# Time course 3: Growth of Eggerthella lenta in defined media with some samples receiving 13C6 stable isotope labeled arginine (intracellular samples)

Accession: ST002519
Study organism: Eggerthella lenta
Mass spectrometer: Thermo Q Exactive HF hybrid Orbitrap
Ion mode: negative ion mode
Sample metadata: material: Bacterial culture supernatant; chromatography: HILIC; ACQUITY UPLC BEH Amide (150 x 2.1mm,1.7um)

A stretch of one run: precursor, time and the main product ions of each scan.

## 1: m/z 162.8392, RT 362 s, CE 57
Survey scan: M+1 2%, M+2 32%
61.9883 2
162.8392 100

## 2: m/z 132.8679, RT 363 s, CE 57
91.1075 1
132.8679 100

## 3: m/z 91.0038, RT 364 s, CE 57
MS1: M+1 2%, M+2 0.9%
76.9667 100

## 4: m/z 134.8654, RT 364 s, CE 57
68.0404 1
134.8654 100

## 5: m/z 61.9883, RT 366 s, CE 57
61.9883 100

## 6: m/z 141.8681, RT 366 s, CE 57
70.9632 10
82.0758 11
109.0829 11
114.0562 10
141.8681 100

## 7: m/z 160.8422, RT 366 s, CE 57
160.8105 2
160.8421 100
160.8818 1

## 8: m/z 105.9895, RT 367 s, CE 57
59.9964 100
60.8322 5
62.8576 5
82.7613 6
88.8763 6
105.9894 10

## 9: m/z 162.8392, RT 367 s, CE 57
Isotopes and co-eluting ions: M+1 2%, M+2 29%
61.9882 2
162.8393 100

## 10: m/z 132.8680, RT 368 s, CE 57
92.9838 1
116.9572 1
132.8679 100

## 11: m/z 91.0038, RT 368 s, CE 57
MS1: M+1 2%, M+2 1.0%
71.3693 92
77.4715 99
82.9904 100

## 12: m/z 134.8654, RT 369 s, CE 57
54.9490 1
59.9523 1
134.8654 100

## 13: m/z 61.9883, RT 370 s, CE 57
61.9883 100

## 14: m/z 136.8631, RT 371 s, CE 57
92.9202 6
93.0349 2
93.0460 3
108.8989 1
136.8628 100

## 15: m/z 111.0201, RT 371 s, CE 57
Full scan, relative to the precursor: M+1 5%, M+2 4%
56.9421 15
59.0889 13
78.3945 17
83.4869 16
86.6076 16
111.0201 100

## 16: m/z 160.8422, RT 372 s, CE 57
71.0138 1
87.0085 1
128.9117 1
158.1557 1
160.8422 100

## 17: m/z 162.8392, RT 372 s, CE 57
61.9883 6
76.0882 1
105.1071 1
162.8392 100

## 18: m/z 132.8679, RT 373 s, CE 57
126.8636 1
132.8679 100

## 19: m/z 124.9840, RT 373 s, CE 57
54.0311 6
57.0489 6
57.7451 8
61.9883 100
72.1256 6
119.2954 9

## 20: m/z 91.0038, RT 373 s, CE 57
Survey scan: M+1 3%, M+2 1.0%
52.5283 97
60.0320 89
71.4988 100
82.5274 87
82.9945 84

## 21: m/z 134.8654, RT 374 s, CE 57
108.1033 1
134.8654 100

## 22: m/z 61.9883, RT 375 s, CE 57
61.9883 100

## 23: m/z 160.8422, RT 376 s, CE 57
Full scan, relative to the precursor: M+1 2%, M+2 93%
160.8093 2
160.8422 100
160.8841 1

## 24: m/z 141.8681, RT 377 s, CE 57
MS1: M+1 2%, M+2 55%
73.9023 10
99.9803 10
141.8681 100

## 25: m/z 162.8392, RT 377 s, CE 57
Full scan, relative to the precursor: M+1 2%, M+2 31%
61.9884 2
162.8392 100

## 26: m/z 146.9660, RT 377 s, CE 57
61.9883 100
87.9253 6
102.9488 15
123.9463 16

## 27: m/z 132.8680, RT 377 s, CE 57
83.9822 1
111.1390 1
126.0893 1
132.8679 100

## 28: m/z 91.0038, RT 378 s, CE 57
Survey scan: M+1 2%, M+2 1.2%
61.8355 92
66.3972 100
67.7226 90
85.5510 100

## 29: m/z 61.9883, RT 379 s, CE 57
61.9883 100

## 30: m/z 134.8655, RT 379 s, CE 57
134.0469 1
134.8342 1
134.8654 100
134.8908 1

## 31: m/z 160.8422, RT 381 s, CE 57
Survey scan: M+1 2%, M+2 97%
145.1304 1
160.8422 100

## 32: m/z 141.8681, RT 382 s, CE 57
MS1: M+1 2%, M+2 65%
56.1278 6
104.7112 7
115.8202 7
117.6119 9
139.4906 7
141.8682 100

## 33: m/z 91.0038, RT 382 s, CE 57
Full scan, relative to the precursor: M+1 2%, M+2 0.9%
57.1940 100
60.7513 78

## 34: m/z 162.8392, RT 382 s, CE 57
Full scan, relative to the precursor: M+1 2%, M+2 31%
61.9884 1
67.9899 1
94.1025 1
162.8393 100

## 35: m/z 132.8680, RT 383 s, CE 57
132.8371 1
132.8679 100
132.8923 2

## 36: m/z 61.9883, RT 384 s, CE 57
61.9883 100

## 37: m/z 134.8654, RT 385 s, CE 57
109.0471 1
134.8655 100

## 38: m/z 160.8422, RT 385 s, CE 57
104.9103 1
160.8422 100

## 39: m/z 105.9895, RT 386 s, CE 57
59.9965 100
62.7396 5
63.1614 5
74.9000 6
75.7943 6
83.3082 6
105.9894 16

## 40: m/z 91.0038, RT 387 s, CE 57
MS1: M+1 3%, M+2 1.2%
51.7733 77
64.6761 76
68.1672 100

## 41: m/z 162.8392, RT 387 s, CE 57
61.9882 1
162.8392 100

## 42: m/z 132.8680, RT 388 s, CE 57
123.9841 1
132.8679 100

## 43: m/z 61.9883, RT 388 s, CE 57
61.9883 100

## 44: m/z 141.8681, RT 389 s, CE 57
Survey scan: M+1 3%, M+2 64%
54.0900 5
62.6488 6
75.3498 6
90.4488 6
100.4192 5
101.0400 5
112.3186 5
129.4321 6
141.8682 100

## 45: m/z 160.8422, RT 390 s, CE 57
160.7978 1
160.8422 100
160.8765 1

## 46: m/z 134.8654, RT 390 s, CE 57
134.8411 1
134.8654 100
134.8957 2

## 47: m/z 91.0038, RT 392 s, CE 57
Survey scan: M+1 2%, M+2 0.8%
52.3441 95
72.8186 100
78.1112 83

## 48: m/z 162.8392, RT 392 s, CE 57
61.9883 1
162.8392 100

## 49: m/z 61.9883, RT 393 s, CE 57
61.9883 100

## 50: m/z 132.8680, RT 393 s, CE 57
132.8440 2
132.8679 100
132.8986 2
133.0667 1

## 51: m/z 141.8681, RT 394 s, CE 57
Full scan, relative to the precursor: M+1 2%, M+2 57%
93.3769 4
134.7482 4
141.8681 100

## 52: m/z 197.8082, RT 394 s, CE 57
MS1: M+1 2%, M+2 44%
160.8422 34
162.8392 90
197.8081 100

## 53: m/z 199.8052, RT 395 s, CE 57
162.8392 100
164.8362 91
199.8052 98

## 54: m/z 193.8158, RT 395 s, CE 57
158.8468 100
193.8156 49

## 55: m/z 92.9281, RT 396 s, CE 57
53.0111 12
53.6667 10
83.7417 10
88.0125 11
90.5102 12
92.9280 100

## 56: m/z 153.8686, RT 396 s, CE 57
118.8997 4
153.8687 100

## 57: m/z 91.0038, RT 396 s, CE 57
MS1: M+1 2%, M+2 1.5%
60.2183 82
72.0926 100

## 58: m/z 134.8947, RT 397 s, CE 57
99.9258 21
134.8948 100

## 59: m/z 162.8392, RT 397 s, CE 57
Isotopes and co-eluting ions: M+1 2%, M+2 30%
162.7952 1
162.8392 100
162.8736 2

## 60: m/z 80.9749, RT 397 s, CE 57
79.3012 100

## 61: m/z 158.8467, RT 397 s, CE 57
99.9262 1
158.8469 100

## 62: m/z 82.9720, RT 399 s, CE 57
65.9476 91
74.9366 100

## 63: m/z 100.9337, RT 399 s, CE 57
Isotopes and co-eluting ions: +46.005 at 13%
55.9839 89
100.9330 100

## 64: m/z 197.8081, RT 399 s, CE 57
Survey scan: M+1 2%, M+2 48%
160.8423 37
162.8393 100
197.8082 94

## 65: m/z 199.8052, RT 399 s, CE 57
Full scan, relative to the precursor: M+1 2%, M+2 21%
162.8393 87
164.8363 81
199.8053 100

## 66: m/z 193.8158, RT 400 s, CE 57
158.8468 100
193.8156 58

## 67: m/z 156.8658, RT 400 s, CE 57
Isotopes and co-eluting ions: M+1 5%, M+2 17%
119.8998 2
120.8967 3
121.8969 2
156.8658 100

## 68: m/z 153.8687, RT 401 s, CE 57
118.8999 5
153.8687 100

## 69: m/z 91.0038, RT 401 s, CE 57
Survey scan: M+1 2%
52.3135 100
67.3562 93
71.8326 94

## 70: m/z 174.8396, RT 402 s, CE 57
134.8951 1
174.8397 100

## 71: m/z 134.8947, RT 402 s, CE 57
99.9259 22
100.9260 1
134.8948 100

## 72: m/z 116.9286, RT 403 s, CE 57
73.0296 85
99.0089 8
99.9259 60
116.9286 100

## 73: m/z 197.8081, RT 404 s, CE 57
160.8422 39
162.8392 100
197.8081 79

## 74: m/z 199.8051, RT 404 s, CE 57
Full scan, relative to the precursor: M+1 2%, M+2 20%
162.8393 77
164.8362 72
199.8052 100

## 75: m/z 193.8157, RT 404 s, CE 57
158.8469 100
193.8158 64

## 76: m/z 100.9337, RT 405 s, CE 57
56.9103 70
88.8745 70
100.9326 100

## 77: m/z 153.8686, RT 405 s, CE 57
118.8997 3
153.8687 100

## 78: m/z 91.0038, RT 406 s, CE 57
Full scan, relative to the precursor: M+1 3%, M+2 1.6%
55.7684 93
58.9859 100

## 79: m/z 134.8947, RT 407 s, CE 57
99.9258 24
100.9260 1
134.8947 100

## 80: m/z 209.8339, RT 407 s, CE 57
75.1036 77
79.3264 100
160.4885 76

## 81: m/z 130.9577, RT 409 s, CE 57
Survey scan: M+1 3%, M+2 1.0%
51.9087 60
56.6317 69
75.7930 73
85.0659 100

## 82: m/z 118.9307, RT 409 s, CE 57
101.9242 100
104.9081 64

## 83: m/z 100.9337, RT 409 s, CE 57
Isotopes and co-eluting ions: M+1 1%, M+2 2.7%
99.9034 1
99.9259 100
100.9259 4
100.9332 1

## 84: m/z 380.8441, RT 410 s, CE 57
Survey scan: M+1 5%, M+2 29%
128.9597 100
212.9208 4

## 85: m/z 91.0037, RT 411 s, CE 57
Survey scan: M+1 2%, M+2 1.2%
54.5919 97
59.3885 100
73.5967 97

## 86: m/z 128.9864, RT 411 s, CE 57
54.9159 73
80.2783 83
86.5882 77
89.0633 84
104.9064 100

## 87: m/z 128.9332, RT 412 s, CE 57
52.9795 90
56.7716 94
72.6848 92
84.1139 80
120.2390 100

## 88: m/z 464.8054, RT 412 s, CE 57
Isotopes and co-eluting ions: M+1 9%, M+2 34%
128.9597 100
212.9214 12
296.8839 5

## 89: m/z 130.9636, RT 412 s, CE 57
61.9793 81
65.8849 88
82.1583 83
99.6479 84
118.4328 100

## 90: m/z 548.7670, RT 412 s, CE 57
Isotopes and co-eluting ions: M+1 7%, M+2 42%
128.9596 100
212.9211 17
296.8822 19

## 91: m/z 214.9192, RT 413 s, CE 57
85.9255 11
119.0685 12
128.9595 100
130.9576 77
